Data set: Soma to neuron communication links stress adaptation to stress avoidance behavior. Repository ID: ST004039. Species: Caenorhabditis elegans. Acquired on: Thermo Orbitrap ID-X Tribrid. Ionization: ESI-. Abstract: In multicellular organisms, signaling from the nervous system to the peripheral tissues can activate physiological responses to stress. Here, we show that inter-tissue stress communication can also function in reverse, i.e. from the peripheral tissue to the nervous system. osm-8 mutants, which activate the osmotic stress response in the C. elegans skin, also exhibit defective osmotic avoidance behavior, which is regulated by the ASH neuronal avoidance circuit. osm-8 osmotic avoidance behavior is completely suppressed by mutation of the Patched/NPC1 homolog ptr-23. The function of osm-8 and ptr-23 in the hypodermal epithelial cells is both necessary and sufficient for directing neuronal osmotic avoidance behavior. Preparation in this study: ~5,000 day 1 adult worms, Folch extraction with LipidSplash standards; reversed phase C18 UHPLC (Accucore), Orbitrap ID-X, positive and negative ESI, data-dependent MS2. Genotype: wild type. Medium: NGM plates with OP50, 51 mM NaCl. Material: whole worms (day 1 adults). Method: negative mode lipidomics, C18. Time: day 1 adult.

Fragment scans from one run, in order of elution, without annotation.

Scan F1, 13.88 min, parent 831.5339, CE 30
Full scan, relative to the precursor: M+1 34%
758.5638	46,
749.5239	8,
494.3334	7,
465.3144	6,
347.0859	5,
309.2799	11,
302.2221	15,
301.2184	19,
294.8205	5,
281.2491	100,
269.2483	99,
241.2192	10

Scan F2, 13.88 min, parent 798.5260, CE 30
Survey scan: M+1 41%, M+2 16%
717.5286	7,
716.5254	19,
632.9658	4,
519.6347	4,
511.7742	4,
452.2817	4,
311.2987	6,
307.2653	7,
295.2658	13,
282.2528	5,
281.2486	100,
279.2324	21,
269.2489	12,
267.2332	40,
255.2323	24,
140.0116	4,
86.9552	4

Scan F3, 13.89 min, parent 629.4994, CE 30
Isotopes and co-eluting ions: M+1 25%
111.2432	97,
69.8513	100

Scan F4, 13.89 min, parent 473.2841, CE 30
473.2827	100,
327.0298	6,
113.0604	5,
77.0515	4,
59.0137	23

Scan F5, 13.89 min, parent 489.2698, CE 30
309.9113	38,
87.0091	63,
74.9838	31,
59.0140	100

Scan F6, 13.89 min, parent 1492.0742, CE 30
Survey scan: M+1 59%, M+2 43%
916.4222	5,
748.5237	23,
742.5437	15,
478.2917	6,
464.3128	9,
301.2163	41,
282.2529	15,
281.2856	7,
281.2485	100,
269.2499	4,
267.2346	8,
257.2283	9

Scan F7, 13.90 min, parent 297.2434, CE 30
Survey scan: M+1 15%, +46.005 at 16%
297.2811	15,
297.2433	100,
297.2034	6,
297.1729	5

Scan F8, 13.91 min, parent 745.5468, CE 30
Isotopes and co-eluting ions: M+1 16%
745.5571	21,
536.8782	3,
480.3017	3,
324.1329	3,
284.2573	20,
283.2552	69,
282.2904	5,
282.2521	100,
281.2853	5,
281.2487	75,
268.2381	12,
267.2318	17,
195.9052	3,
155.1934	3,
140.0114	3

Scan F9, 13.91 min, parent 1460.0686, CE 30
1170.7939	1,
883.9176	2,
743.5363	4,
742.5392	20,
717.5259	2,
716.5231	17,
627.8794	2,
478.2997	3,
452.2804	2,
295.2639	2,
282.2530	5,
281.2487	100,
281.2155	2,
269.2486	11,
267.2328	25,
255.2329	10,
241.2184	2,
196.0387	3

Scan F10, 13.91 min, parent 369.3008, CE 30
294.8884	48,
230.1796	61,
161.9418	48,
59.0139	100,
56.9919	54

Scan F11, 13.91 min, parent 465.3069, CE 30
405.2852	39,
157.0133	29,
146.3744	29,
59.0138	100

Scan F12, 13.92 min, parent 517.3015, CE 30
210.1975	40,
113.0605	53,
97.0665	44,
59.0137	100

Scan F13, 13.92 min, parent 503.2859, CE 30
469.2207	32,
274.1147	28,
255.1085	29,
156.9895	37,
97.0661	46,
59.0140	100

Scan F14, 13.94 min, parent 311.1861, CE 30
223.2072	100

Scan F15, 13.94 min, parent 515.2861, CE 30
486.7926	28,
185.9564	46,
87.0096	31,
59.0139	100

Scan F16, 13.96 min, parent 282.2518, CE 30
282.2522	100,
161.0311	7,
161.0113	7,
71.0550	7,
57.0347	8,
52.9245	7

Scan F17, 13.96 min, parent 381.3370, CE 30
381.3361	100,
127.3116	10,
68.3318	12

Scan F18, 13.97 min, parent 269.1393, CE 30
269.1426	100,
72.9929	85

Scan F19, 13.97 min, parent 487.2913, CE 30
450.2717	32,
183.7378	39,
182.2547	33,
113.5228	29,
74.7785	36,
66.9804	28,
59.0139	100

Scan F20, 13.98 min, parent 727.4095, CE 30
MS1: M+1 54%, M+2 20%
411.2782	3,
302.1689	7,
301.1659	100,
279.2345	7,
217.0725	3,
150.8788	3

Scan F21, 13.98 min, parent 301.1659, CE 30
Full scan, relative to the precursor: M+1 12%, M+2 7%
301.1666	44,
286.1378	73,
218.0726	100,
217.0721	44,
59.0137	35

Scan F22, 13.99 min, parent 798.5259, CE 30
717.5236	4,
716.5238	21,
307.2657	7,
295.2653	13,
293.2508	11,
282.2540	6,
281.2485	100,
270.2519	4,
269.2479	23,
267.2664	5,
267.2329	63,
255.2333	13,
139.8508	3

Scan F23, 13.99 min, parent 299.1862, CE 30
299.1906	99,
226.1992	40,
213.1517	38,
121.9396	33,
113.0599	35,
87.0092	63,
59.0141	100

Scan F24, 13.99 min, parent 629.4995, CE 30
415.0030	96,
220.8612	100,
179.9061	83

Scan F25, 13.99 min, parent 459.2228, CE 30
459.2295	65,
114.0678	28,
97.0658	33,
89.0319	26,
59.0139	100

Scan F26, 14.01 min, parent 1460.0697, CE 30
742.5417	15,
716.5215	16,
478.2953	4,
282.2538	8,
281.2488	100,
269.2498	10,
267.2326	24,
255.2344	7,
151.8858	3

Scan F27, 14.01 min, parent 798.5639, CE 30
798.5706	20,
783.8107	4,
716.5245	27,
307.2666	7,
295.2657	7,
293.2502	15,
281.2485	100,
269.2508	17,
267.2325	52,
257.0425	4,
255.2330	17,
253.2182	6,
146.9305	4,
139.9062	5,
113.9552	4

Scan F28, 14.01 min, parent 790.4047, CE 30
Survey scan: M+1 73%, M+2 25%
708.1346	98,
550.4538	97,
361.6977	94,
108.9170	100

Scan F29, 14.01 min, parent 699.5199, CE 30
466.3283	10,
457.8547	4,
251.2015	100,
209.9725	5,
169.0922	5,
154.0394	4

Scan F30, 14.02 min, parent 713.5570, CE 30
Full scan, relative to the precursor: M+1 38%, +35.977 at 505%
268.2351	97,
267.2328	100,
225.2405	80,
165.3191	65,
109.4881	63

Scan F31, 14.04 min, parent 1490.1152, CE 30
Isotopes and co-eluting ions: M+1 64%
751.3205	19,
717.5291	39,
716.5259	50,
552.9052	16,
370.8117	18,
286.1821	17,
282.2516	21,
281.2475	100,
267.2344	38,
253.2180	43

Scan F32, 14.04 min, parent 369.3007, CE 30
369.2984	100,
339.7369	24,
314.8580	24,
99.0090	28,
61.0477	21,
59.0138	61,
52.9154	27

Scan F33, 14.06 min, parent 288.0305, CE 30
228.9807	4,
227.9733	16,
203.9733	11,
185.9626	3,
168.8161	2,
125.8918	2,
59.0138	100

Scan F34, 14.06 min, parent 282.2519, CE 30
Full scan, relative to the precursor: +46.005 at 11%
282.2519	100,
263.0677	6,
168.8638	6,
121.9716	7,
75.0690	6

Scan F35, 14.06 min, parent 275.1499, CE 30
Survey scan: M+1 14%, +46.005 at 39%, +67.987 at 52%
275.1523	100,
160.1253	29,
109.9072	31,
99.0454	28,
87.0088	38,
59.0140	88

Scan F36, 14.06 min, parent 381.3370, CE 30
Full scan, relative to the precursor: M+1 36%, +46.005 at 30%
179.4720	89,
173.3495	96,
92.7029	91,
91.1424	97,
76.8390	97,
74.3449	100,
66.0138	83,
56.6964	94

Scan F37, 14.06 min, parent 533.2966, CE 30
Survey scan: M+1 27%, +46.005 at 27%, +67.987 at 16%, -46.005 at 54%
342.0183	47,
154.9224	50,
127.0770	50,
99.0451	100,
97.0660	70,
73.0377	53,
59.0138	94

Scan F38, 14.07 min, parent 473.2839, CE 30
473.2829	100,
256.1833	6,
154.0756	7,
149.8957	5,
91.0452	5,
59.0139	31

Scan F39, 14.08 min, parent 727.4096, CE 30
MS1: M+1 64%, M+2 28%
302.1697	8,
301.1661	100,
280.2358	3,
279.2345	5,
277.2200	3,
217.0714	4,
131.9418	3,
109.9640	3

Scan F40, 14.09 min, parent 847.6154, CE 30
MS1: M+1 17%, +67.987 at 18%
773.5890	72,
772.5775	15,
407.7406	11,
298.2740	14,
297.2713	50,
296.2685	87,
295.2645	87,
269.2400	52,
268.2366	100,
267.2330	100,
168.0426	14,
119.0610	10

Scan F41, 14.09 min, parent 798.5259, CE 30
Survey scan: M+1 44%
716.5234	29,
533.5767	11,
308.2679	16,
307.2641	13,
293.2493	41,
283.2640	46,
281.2478	60,
279.2321	45,
267.2337	27,
253.2171	100

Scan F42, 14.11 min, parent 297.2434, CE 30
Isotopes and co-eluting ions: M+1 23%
297.2433	100,
172.0467	4

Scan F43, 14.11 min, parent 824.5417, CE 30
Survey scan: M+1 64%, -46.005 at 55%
742.5410	20,
478.2993	5,
281.2485	100,
167.5307	4,
93.6344	4

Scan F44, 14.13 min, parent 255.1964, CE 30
255.1972	100,
211.1330	5

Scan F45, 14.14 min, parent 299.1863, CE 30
299.1891	100,
239.1593	24,
217.0030	26,
87.0087	53,
59.0139	81,
53.0803	27

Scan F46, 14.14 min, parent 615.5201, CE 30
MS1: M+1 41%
373.0569	85,
184.2065	86,
182.5165	100

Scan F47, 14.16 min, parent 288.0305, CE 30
228.9806	4,
227.9726	12,
203.9728	12,
185.9626	7,
59.0138	100

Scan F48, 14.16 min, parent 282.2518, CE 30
282.2518	100,
257.5738	6,
224.5510	6,
200.6130	7,
178.8352	7,
178.4300	7,
171.7206	7,
145.8457	7,
141.7749	7,
79.8356	7,
53.8330	7

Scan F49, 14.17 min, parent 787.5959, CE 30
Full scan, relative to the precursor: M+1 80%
787.5945	100,
755.5671	20,
731.5867	17,
694.3536	20,
642.3181	17,
521.8510	18,
441.3077	21,
308.2951	16,
286.0345	16,
281.2529	18,
207.2250	19,
198.0172	20,
165.9925	18

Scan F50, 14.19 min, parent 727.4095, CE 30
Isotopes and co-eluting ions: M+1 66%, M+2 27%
625.0649	14,
301.1663	47,
280.2356	41,
279.2325	100,
278.2196	70,
277.2188	42,
242.9342	15,
89.9026	14

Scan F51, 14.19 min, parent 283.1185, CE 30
283.2643	100,
283.1960	1,
283.1788	1,
282.2522	2
